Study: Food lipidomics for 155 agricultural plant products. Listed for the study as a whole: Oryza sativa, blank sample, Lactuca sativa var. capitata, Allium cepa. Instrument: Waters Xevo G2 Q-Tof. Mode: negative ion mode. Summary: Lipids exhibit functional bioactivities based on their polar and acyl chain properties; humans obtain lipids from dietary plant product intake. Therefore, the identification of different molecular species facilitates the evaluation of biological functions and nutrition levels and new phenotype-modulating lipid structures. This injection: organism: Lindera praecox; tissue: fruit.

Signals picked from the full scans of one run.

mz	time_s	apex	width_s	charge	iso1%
162.837	46	2.0e2	2	-	-
191.019	46	4.9e2	2	-	-
178.973	46	3.0e2	3	-	-
197.809	46	2.3e2	3	-	-
144.923	47	2.3e2	3	-	-
320.719	47	4.6e2	2	-	-
442.055	47	4.0e2	1	-	-
107.022	47	2.9e2	2	-	-
444.050	47	2.0e2	4	-	-
130.038	47	2.0e2	1	-	-
191.017	48	1.6e2	1	-	-
319.197	48	3.4e2	3	-	-
121.039	48	2.1e2	2	-	-
191.052	48	5.0e2	2	-	-
210.951	48	3.6e2	3	-	-
144.879	48	1.9e2	3	-	-
134.036	48	1.8e2	1	-	-
249.153	49	4.7e2	3	-	-
257.823	49	3.1e2	2	-	-
178.976	50	4.6e2	1	-	-
320.711	50	2.2e2	2	-	-
106.037	50	1.9e2	2	-	-
293.175	50	2.1e2	2	-	-
419.186	51	7.2e2	8	-	-
728.332	51	1.9e2	2	-	-
191.051	51	2.7e2	4	-	-
169.123	51	1.9e2	2	-	-
206.973	51	4.7e2	2	-	-
178.980	51	2.7e2	2	-	-
320.107	52	2.6e2	1	-	-
442.056	52	2.6e2	2	-	-
249.150	52	7.3e2	6	-	-
121.038	52	5.3e2	1	-	-
259.167	52	2.2e2	2	-	-
318.718	52	1.5e2	3	-	-
221.844	53	5.8e2	2	-	-
490.145	53	3.6e2	3	-	-
301.181	53	4.6e2	4	-	-
182.835	53	4.4e2	2	-	-
353.156	53	3.4e2	2	-	-
136.048	53	2.8e2	1	-	-
470.035	53	2.4e2	2	-	-
271.169	53	2.2e2	2	-	-
172.048	53	1.6e2	2	-	-
219.844	53	7.0e2	6	-	-
210.952	53	6.1e2	3	-	-
603.229	53	4.4e2	2	-	-
320.110	54	4.6e2	3	-	-
442.049	54	2.8e2	2	-	-
132.870	54	2.2e2	3	-	-
255.825	54	2.8e2	2	-	-
160.843	54	2.7e2	2	-	-
162.838	54	2.7e2	2	-	-
206.971	55	2.3e2	2	-	-
259.817	55	1.7e2	2	-	-
252.998	55	1.8e2	2	-	-
322.713	55	2.9e2	2	-	-
141.870	55	2.4e2	2	-	-
320.101	55	2.1e2	2	-	-
158.975	55	4.5e2	6	-	-
382.111	55	4.4e2	1	-	-
101.937	55	3.2e2	2	-	-
362.053	56	3.5e2	2	-	-
320.716	56	2.9e2	7	-	-
191.054	56	2.5e2	2	-	-
162.844	56	1.7e2	2	-	-
301.186	56	7.3e2	1	-	-
101.929	56	1.8e2	2	-	-
311.227	57	2.2e2	4	-	-
164.837	57	1.7e2	2	-	-
265.148	57	5.7e2	4	-	-
121.037	57	2.6e2	4	-	-
158.973	57	3.8e2	1	-	-
322.716	57	3.2e2	14	-	-
187.860	57	1.6e2	4	-	-
256.954	58	3.1e2	3	-	-
470.035	58	2.9e2	2	-	-
162.838	58	2.3e2	3	-	-
320.107	58	2.2e2	2	-	-
422.231	58	3.5e2	1	-	-
419.182	58	4.7e2	4	-	-
315.160	58	1.7e2	2	-	-
219.848	59	7.2e2	4	-	-
130.040	59	2.3e2	4	-	-
195.808	60	3.0e2	3	-	-
239.064	60	2.1e2	2	-	-
257.822	60	5.2e2	1	-	-
490.131	60	1.6e2	2	-	-
297.154	60	3.6e2	4	-	-
136.050	60	1.7e2	4	-	-
303.152	61	3.8e2	2	-	-
142.884	61	2.2e2	3	-	-
463.990	61	2.1e2	4	-	-
197.810	62	3.6e2	2	-	-
191.053	62	3.3e2	4	-	-
142.879	62	2.3e2	3	-	-
282.169	63	2.2e2	2	-	-
160.843	63	1.8e2	1	-	-
137.010	63	3.7e2	2	-	-
322.717	63	4.1e2	3	-	-
